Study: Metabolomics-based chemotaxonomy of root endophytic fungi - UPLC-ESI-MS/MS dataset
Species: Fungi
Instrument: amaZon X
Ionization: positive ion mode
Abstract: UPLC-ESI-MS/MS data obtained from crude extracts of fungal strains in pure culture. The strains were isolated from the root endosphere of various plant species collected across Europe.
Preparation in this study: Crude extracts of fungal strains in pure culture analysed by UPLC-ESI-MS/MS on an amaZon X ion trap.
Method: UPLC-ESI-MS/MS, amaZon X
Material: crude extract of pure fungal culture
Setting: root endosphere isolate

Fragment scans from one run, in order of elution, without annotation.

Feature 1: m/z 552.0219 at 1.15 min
W, ≤ 10 % | 385.026 477.164
M, 10–30 % | 388.029
S, 30–70 % | 386.004
Vs, > 70 % | 387.002

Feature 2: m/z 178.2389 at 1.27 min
W, ≤ 10 % | 168.022 175.803
Vs, > 70 % | 158.929

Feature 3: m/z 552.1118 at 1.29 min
W, ≤ 10 % | 384.992 477.160
M, 10–30 % | 387.986
Vs, > 70 % | 385.993 386.988

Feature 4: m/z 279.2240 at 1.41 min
M, 10–30 % | 121.012 137.033 149.045 158.099 166.946 177.056 189.142 241.161 260.094
S, 30–70 % | 157.063 207.031 261.279
Vs, > 70 % | 208.056 264.022

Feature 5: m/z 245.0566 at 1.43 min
W, ≤ 10 % | 131.019 161.118 166.053 197.147 199.984
M, 10–30 % | 187.149 199.194 201.046 209.180 227.111
S, 30–70 % | 215.082
Vs, > 70 % | 120.084 186.156 217.060

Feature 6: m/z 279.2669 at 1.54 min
M, 10–30 % | 121.105 135.043 153.084 159.082 169.071 171.028 177.076 205.048 207.048 263.171
S, 30–70 % | 149.056
Vs, > 70 % | 157.024 208.072 264.016

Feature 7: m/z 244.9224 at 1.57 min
W, ≤ 10 % | 172.993 201.111 228.863
M, 10–30 % | 144.124 187.223 199.978 207.179 209.127 215.114 216.072 225.030 227.090
Vs, > 70 % | 120.111 217.045

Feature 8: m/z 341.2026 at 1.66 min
S, 30–70 % | 109.052 111.106 247.249 265.178 265.803 294.118 294.797 309.993 312.239 314.091 321.118 321.998
Vs, > 70 % | 255.191 322.220

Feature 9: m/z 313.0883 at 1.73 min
S, 30–70 % | 123.075 135.071 151.021 253.871 255.186 257.139 277.115 294.880 296.271 296.841
Vs, > 70 % | 109.109 258.134 267.012 295.145

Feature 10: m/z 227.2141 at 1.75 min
W, ≤ 10 % | 139.090 165.065 189.046 189.960 201.866 208.022 222.994
M, 10–30 % | 206.947 209.017
Vs, > 70 % | 183.028

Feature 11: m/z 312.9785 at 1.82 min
M, 10–30 % | 117.116 205.063 233.881
S, 30–70 % | 109.126 137.039 144.959 161.002 241.772 255.148 257.198 277.965 293.742 295.040
Vs, > 70 % | 253.140

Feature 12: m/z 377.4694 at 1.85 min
M, 10–30 % | 339.880 359.917 360.366
S, 30–70 % | 157.132 159.149 195.090 197.154 253.120 293.194 355.082 358.868 375.174
Vs, > 70 % | 171.129 251.153

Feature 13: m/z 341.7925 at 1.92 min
S, 30–70 % | 103.053 198.182 253.077 271.303 281.967 285.144 325.123 328.243
Vs, > 70 % | 111.121 177.167 282.205 322.287 323.319 324.095

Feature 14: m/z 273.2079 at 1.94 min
W, ≤ 10 % | 245.108 253.107
M, 10–30 % | 143.055 145.036 256.043
S, 30–70 % | 255.113
Vs, > 70 % | 144.055

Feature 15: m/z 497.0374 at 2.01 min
M, 10–30 % | 326.962 340.994 401.025 419.102 433.071 437.007 444.048 461.835 478.781 478.997 479.933
S, 30–70 % | 413.017
Vs, > 70 % | 443.031 461.003

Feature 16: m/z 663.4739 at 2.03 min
W, ≤ 10 % | 215.897 336.128 497.243 553.217 615.968 645.086
M, 10–30 % | 495.166 496.236 551.605 607.435 608.298
S, 30–70 % | 552.292
Vs, > 70 % | 551.288 607.262

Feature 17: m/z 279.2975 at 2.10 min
M, 10–30 % | 123.122 131.042 135.066 149.036 169.994 171.162 205.088 209.055 245.230
S, 30–70 % | 157.163 259.137 261.159
Vs, > 70 % | 208.076 264.045

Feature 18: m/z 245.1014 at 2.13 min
W, ≤ 10 % | 173.088 186.995 209.048 225.963
M, 10–30 % | 161.115 199.099 199.954 201.054 225.156 227.178 228.959
S, 30–70 % | 215.074
Vs, > 70 % | 120.058 217.087

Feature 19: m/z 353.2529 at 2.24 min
W, ≤ 10 % | 235.028 245.027 271.052 290.007 307.073 318.047
M, 10–30 % | 335.995
S, 30–70 % | 289.029 317.037
Vs, > 70 % | 334.994

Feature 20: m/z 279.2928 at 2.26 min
M, 10–30 % | 121.073 149.060 153.073 171.148 177.094 181.003 185.131 191.102 243.056 245.127
S, 30–70 % | 157.062 170.023
Vs, > 70 % | 208.068 264.031

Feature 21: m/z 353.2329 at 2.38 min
W, ≤ 10 % | 235.000 245.067 246.996 271.041 290.043 307.108
M, 10–30 % | 317.018 336.028
S, 30–70 % | 289.016
Vs, > 70 % | 335.010

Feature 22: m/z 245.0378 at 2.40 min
M, 10–30 % | 187.078 189.116 197.022 199.097 201.039 209.049 216.134 227.115 228.016
S, 30–70 % | 215.056 225.081
Vs, > 70 % | 120.111 186.214 217.139

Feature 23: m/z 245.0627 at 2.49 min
W, ≤ 10 % | 174.986 189.087 209.084 226.263
M, 10–30 % | 144.046 163.022 199.046 201.031 215.029 228.200
S, 30–70 % | 227.124
Vs, > 70 % | 120.081 186.234 217.034

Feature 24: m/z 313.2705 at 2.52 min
M, 10–30 % | 253.057 278.741 287.024
S, 30–70 % | 103.119 137.130 221.070 225.140 237.098 251.879 295.212
Vs, > 70 % | 255.053 257.258 293.098 297.054

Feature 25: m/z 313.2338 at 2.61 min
S, 30–70 % | 123.058 145.157 163.039 172.152 176.996 219.147 252.834 257.284 258.147 296.885 297.169
Vs, > 70 % | 203.075 257.036 293.131

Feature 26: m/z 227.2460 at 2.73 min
W, ≤ 10 % | 114.053 121.022 165.117 191.147 207.223 207.967
M, 10–30 % | 166.973
S, 30–70 % | 209.120
Vs, > 70 % | 183.029

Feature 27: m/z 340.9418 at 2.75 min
W, ≤ 10 % | 261.135 279.107 298.058 304.010 322.304 323.076
M, 10–30 % | 322.058
S, 30–70 % | 303.016
Vs, > 70 % | 321.047

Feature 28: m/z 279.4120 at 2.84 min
M, 10–30 % | 141.044 167.044 170.041 177.053 191.130 202.022 261.134
S, 30–70 % | 107.084 135.016 149.074 157.095 181.072 208.052
Vs, > 70 % | 264.061

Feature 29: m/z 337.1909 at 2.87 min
W, ≤ 10 % | 257.066 259.063 292.042
M, 10–30 % | 274.052 302.035 319.995
S, 30–70 % | 291.037 319.009
Vs, > 70 % | 273.042 301.025

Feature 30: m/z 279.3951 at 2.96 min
M, 10–30 % | 107.120 148.945 156.934 171.016 181.040 209.172 219.961 245.033 245.203 260.057 261.224
S, 30–70 % | 208.089 243.096
Vs, > 70 % | 264.025

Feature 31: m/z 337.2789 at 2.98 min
W, ≤ 10 % | 257.072 292.008 320.000
M, 10–30 % | 259.029 274.044 302.002
S, 30–70 % | 291.026 319.031
Vs, > 70 % | 273.072 301.017

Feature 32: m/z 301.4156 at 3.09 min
W, ≤ 10 % | 255.010 284.052
M, 10–30 % | 245.019 259.981 274.022
S, 30–70 % | 283.023
Vs, > 70 % | 259.017 273.001

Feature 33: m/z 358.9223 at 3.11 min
W, ≤ 10 % | 177.003 216.096 221.112 312.986 313.185
M, 10–30 % | 145.095 188.971 195.063 206.998 251.116 330.890 339.040
S, 30–70 % | 133.038
Vs, > 70 % | 341.253

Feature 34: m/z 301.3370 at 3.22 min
W, ≤ 10 % | 255.026 284.017
M, 10–30 % | 245.081 260.015 274.006
S, 30–70 % | 283.023
Vs, > 70 % | 259.003 273.025

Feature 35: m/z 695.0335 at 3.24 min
M, 10–30 % | 360.007 631.022
Vs, > 70 % | 359.017

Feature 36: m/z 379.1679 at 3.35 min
S, 30–70 % | 194.983 207.112 261.131 293.071 320.783 331.020 335.099 349.083 361.036 362.053 375.083
Vs, > 70 % | 340.973 359.180 359.942

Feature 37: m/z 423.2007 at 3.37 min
S, 30–70 % | 251.986 254.000 301.085 332.989 359.995 365.709 373.909 374.971 379.143 390.133 403.075 406.224
Vs, > 70 % | 404.061 405.208

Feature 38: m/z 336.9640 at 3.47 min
W, ≤ 10 % | 257.035 259.034 292.101
M, 10–30 % | 274.045 289.041 302.028 316.992
S, 30–70 % | 273.038 291.030 319.018
Vs, > 70 % | 301.019

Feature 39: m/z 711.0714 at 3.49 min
M, 10–30 % | 359.992
S, 30–70 % | 374.981
Vs, > 70 % | 359.000

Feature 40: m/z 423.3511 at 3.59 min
M, 10–30 % | 317.102 377.050 387.935 391.428 407.153
S, 30–70 % | 251.973 335.018 361.079 363.940 404.978 405.228 406.013
Vs, > 70 % | 379.212 404.201

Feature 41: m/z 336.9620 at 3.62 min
W, ≤ 10 % | 259.032 263.051 289.051 317.003
S, 30–70 % | 291.024 319.014
Vs, > 70 % | 273.014 301.011

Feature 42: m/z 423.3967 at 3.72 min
W, ≤ 10 % | 220.084 291.084 301.053 361.103 388.147 389.097 404.092 410.741
M, 10–30 % | 356.991 380.120 405.071 407.213
S, 30–70 % | 379.119
Vs, > 70 % | 406.137

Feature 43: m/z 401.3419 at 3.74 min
M, 10–30 % | 177.054 195.040 215.076 239.139 295.136 339.099 383.125
S, 30–70 % | 145.071 189.036 207.069 251.106 313.169 357.159
Vs, > 70 % | 133.079

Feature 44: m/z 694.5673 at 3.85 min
W, ≤ 10 % | 526.007
M, 10–30 % | 524.029 524.996 525.503
S, 30–70 % | 524.518
Vs, > 70 % | 359.011

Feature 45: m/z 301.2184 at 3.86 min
W, ≤ 10 % | 245.013 255.012 259.998 284.009
M, 10–30 % | 274.025 283.006
Vs, > 70 % | 258.989 273.037

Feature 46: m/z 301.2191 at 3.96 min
W, ≤ 10 % | 284.085
M, 10–30 % | 245.059 260.021 274.074 282.990
Vs, > 70 % | 259.029 273.016

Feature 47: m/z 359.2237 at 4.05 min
M, 10–30 % | 265.241 350.991 354.822
S, 30–70 % | 133.043 225.127 295.043 311.053 316.969 329.836 339.049 340.028 341.008 341.298
Vs, > 70 % | 339.377

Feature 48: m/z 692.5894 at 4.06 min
W, ≤ 10 % | 526.015
M, 10–30 % | 525.013
S, 30–70 % | 524.492
Vs, > 70 % | 524.018

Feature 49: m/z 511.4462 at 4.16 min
M, 10–30 % | 317.116 361.091 373.053 379.172 405.074 449.160 467.258 492.292 493.216
S, 30–70 % | 423.185 441.430 468.257 476.897
Vs, > 70 % | 467.117

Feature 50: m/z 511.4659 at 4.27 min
M, 10–30 % | 281.053 319.022 361.241 407.053 449.359 449.941 493.210
S, 30–70 % | 437.020 437.951 474.993 492.210 493.034 506.678
Vs, > 70 % | 467.191

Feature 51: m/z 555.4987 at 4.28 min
M, 10–30 % | 214.965 360.959 405.110 417.053 423.218 456.111 467.176 494.145 512.146 536.403 537.138
S, 30–70 % | 449.170 536.201
Vs, > 70 % | 511.241

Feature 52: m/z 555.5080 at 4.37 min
W, ≤ 10 % | 406.272 423.164
M, 10–30 % | 215.022 317.071 405.217 424.022 433.241 467.282 493.239 512.298 536.238 537.081 541.084
Vs, > 70 % | 511.204

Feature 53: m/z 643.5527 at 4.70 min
M, 10–30 % | 323.028 537.259 600.253 605.903 606.140 607.163 608.064 609.103
S, 30–70 % | 555.291 599.242 624.049 625.966 627.086
Vs, > 70 % | 625.041

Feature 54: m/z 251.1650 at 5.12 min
W, ≤ 10 % | 179.091
M, 10–30 % | 191.114 215.087 231.146
S, 30–70 % | 177.085 209.071
Vs, > 70 % | 233.104

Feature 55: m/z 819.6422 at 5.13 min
W, ≤ 10 % | 405.214 437.136
M, 10–30 % | 404.189
Vs, > 70 % | 403.174

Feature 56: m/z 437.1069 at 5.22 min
M, 10–30 % | 274.092 275.092 291.116 296.022 349.084 360.928 377.115 392.334 403.161 418.094 429.741
S, 30–70 % | 421.227
Vs, > 70 % | 185.044 273.124

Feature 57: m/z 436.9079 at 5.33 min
M, 10–30 % | 184.955 233.047 263.025 274.092 291.142 317.166 347.153 378.125 401.131 405.106 418.123 419.232
S, 30–70 % | 273.060
Vs, > 70 % | 417.118

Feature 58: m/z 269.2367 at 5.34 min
W, ≤ 10 % | 181.097 191.086 219.085 252.071
M, 10–30 % | 111.142 139.016 141.079 165.085 233.092 249.106
S, 30–70 % | 207.040 209.081 225.079
Vs, > 70 % | 251.080

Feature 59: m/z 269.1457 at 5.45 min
M, 10–30 % | 139.051 181.099 185.102 191.029 205.056 233.092 237.026 249.112
S, 30–70 % | 141.050 219.107 225.099
Vs, > 70 % | 207.093 209.085 251.074

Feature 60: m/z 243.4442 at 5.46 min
W, ≤ 10 % | 105.137 127.138
M, 10–30 % | 109.075 123.091 125.122 169.066 225.097
S, 30–70 % | 107.099 133.114
Vs, > 70 % | 151.049

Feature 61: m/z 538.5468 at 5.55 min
W, ≤ 10 % | 503.246 522.217
M, 10–30 % | 502.225
S, 30–70 % | 521.243
Vs, > 70 % | 520.222

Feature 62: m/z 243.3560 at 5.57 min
W, ≤ 10 % | 142.065 213.978 224.091
M, 10–30 % | 109.111 123.113 125.100 169.031 186.186 199.866 200.990 213.131
S, 30–70 % | 133.124 225.108
Vs, > 70 % | 151.105

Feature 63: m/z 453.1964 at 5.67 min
W, ≤ 10 % | 375.086 376.111 436.065
M, 10–30 % | 435.050
S, 30–70 % | 418.043
Vs, > 70 % | 417.088

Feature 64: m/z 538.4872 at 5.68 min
W, ≤ 10 % | 375.154 447.245 502.235 503.230 504.199
M, 10–30 % | 519.208 522.223
S, 30–70 % | 521.227
Vs, > 70 % | 520.223

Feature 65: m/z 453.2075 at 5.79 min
W, ≤ 10 % | 364.094 364.948 375.051 393.153 407.134 415.198
M, 10–30 % | 418.077 433.227 434.202 436.212
S, 30–70 % | 435.155
Vs, > 70 % | 417.060

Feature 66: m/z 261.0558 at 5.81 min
M, 10–30 % | 135.031 147.046 154.953 185.055 189.072 204.140 213.212 219.060 233.147
S, 30–70 % | 145.148 241.141 243.091
Vs, > 70 % | 107.085 125.119

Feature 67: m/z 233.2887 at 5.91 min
W, ≤ 10 % | 149.045 205.046
M, 10–30 % | 179.051 191.061
Vs, > 70 % | 177.065

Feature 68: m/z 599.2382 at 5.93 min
M, 10–30 % | 564.048 567.232 569.151 579.299
S, 30–70 % | 330.039 538.222 555.222 561.269 562.192 563.190 582.165
Vs, > 70 % | 579.176 580.145 581.166

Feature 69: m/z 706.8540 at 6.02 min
W, ≤ 10 % | 380.309
M, 10–30 % | 398.316
S, 30–70 % | 561.330
Vs, > 70 % | 560.338

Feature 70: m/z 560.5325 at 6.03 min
W, ≤ 10 % | 359.168 384.319 402.094 486.210 506.185 542.154 544.146
M, 10–30 % | 380.317 381.268 382.271 541.186 543.233
S, 30–70 % | 399.373
Vs, > 70 % | 398.316

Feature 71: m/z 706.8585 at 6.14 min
W, ≤ 10 % | 380.256 399.348 562.244
M, 10–30 % | 468.070 469.113
S, 30–70 % | 398.308 561.354
Vs, > 70 % | 560.347

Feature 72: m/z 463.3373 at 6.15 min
W, ≤ 10 % | 279.020 404.183 411.070 415.123 427.170 447.204
M, 10–30 % | 375.174 434.186 435.215 444.203 446.197
S, 30–70 % | 403.174
Vs, > 70 % | 433.177 445.225

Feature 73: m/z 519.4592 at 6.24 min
W, ≤ 10 % | 363.150 429.152
M, 10–30 % | 180.995 336.120 338.100 345.096 379.108 389.175 403.198 407.104 475.237 501.258
S, 30–70 % | 335.093
Vs, > 70 % | 337.128

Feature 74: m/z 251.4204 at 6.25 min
M, 10–30 % | 111.093 145.097 173.074 174.073 177.069 189.096 191.050 193.030
S, 30–70 % | 167.065 168.046 205.093 209.085
Vs, > 70 % | 139.063 233.065

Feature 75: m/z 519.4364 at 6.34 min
W, ≤ 10 % | 336.180 379.095 430.184 431.168 475.200 502.156
M, 10–30 % | 338.097 389.127 407.148 408.171 429.132 501.196
S, 30–70 % | 335.135
Vs, > 70 % | 337.133

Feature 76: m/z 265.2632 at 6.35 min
W, ≤ 10 % | 204.010 219.066 248.034
M, 10–30 % | 139.007
Vs, > 70 % | 203.085 247.017

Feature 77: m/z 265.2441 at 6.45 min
W, ≤ 10 % | 177.061 191.070 204.148 223.021 245.090 248.080
M, 10–30 % | 139.010
Vs, > 70 % | 203.068 247.073

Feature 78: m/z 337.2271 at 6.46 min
M, 10–30 % | 185.158 187.104 193.093 199.090 201.147 241.086 243.135 261.158 283.128 299.115
S, 30–70 % | 317.157
Vs, > 70 % | 229.115 301.162 319.150

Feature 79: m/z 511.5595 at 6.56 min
M, 10–30 % | 313.102 330.910 331.139 361.234 381.145 451.169 457.240 467.166 476.225
S, 30–70 % | 380.180 492.178 495.184
Vs, > 70 % | 493.219 494.197

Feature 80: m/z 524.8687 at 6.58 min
W, ≤ 10 % | 360.185 444.208 462.214 463.188 480.172 488.214 489.178
M, 10–30 % | 363.196 505.240 507.192
S, 30–70 % | 472.220 506.229 508.215
Vs, > 70 % | 490.210

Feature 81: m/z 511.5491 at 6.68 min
W, ≤ 10 % | 385.208
M, 10–30 % | 333.082 345.126 404.195 441.120 451.168 453.105 467.191 481.971 492.231 493.176 494.204 495.169
Vs, > 70 % | 403.170

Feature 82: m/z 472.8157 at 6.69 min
W, ≤ 10 % | 279.166 339.206 367.114
M, 10–30 % | 345.134 385.091 419.254 425.290 435.219 436.211 454.255 456.185
S, 30–70 % | 437.232
Vs, > 70 % | 453.201 455.201

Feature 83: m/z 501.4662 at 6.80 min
M, 10–30 % | 320.123 331.163 371.041 389.102 457.183 485.208
S, 30–70 % | 287.085 317.106 443.237 471.185 483.264 484.215
Vs, > 70 % | 319.122 473.214

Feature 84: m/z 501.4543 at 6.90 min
W, ≤ 10 % | 285.165 317.052 441.230 465.307 473.145
M, 10–30 % | 287.079 319.096 443.267 464.300 471.184 485.265
S, 30–70 % | 483.212 484.228
Vs, > 70 % | 482.241

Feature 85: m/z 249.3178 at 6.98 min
W, ≤ 10 % | 115.086 149.084 165.025 187.078 221.161
M, 10–30 % | 117.019 173.065 175.028 203.102 205.130 213.104 229.170
Vs, > 70 % | 193.091 231.084

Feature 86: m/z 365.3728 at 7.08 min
W, ≤ 10 % | 127.153 133.120 175.139 197.096 204.115 259.200 283.209
M, 10–30 % | 301.156 311.153 330.183 348.190
Vs, > 70 % | 203.081 329.185 347.166

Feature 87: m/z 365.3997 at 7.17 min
W, ≤ 10 % | 345.184
M, 10–30 % | 175.117 204.102 205.146 286.065 301.194 311.184 330.197 348.182
S, 30–70 % | 233.133 285.070
Vs, > 70 % | 203.100 329.197 347.166

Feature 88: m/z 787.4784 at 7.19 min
W, ≤ 10 % | 674.346 714.295 750.230 770.353
M, 10–30 % | 406.193 687.115 705.237 706.178 708.167 756.305 767.154 768.263
S, 30–70 % | 707.269
Vs, > 70 % | 405.187

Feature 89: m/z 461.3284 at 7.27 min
M, 10–30 % | 181.029 305.196 363.154 383.240 407.268 408.249 424.235 445.173
S, 30–70 % | 423.251 425.228 442.283 444.199
Vs, > 70 % | 441.244 443.225

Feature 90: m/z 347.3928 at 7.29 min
W, ≤ 10 % | 133.103 215.160 255.172 330.122
M, 10–30 % | 175.057 187.105 205.168 233.098 283.164 328.188
S, 30–70 % | 203.071 301.177 311.153
Vs, > 70 % | 329.156

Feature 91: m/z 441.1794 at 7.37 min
W, ≤ 10 % | 257.059 351.189
M, 10–30 % | 267.184 283.163 325.150 353.215 403.262 404.231 405.211 406.198 422.253 424.286
Vs, > 70 % | 421.253 423.248
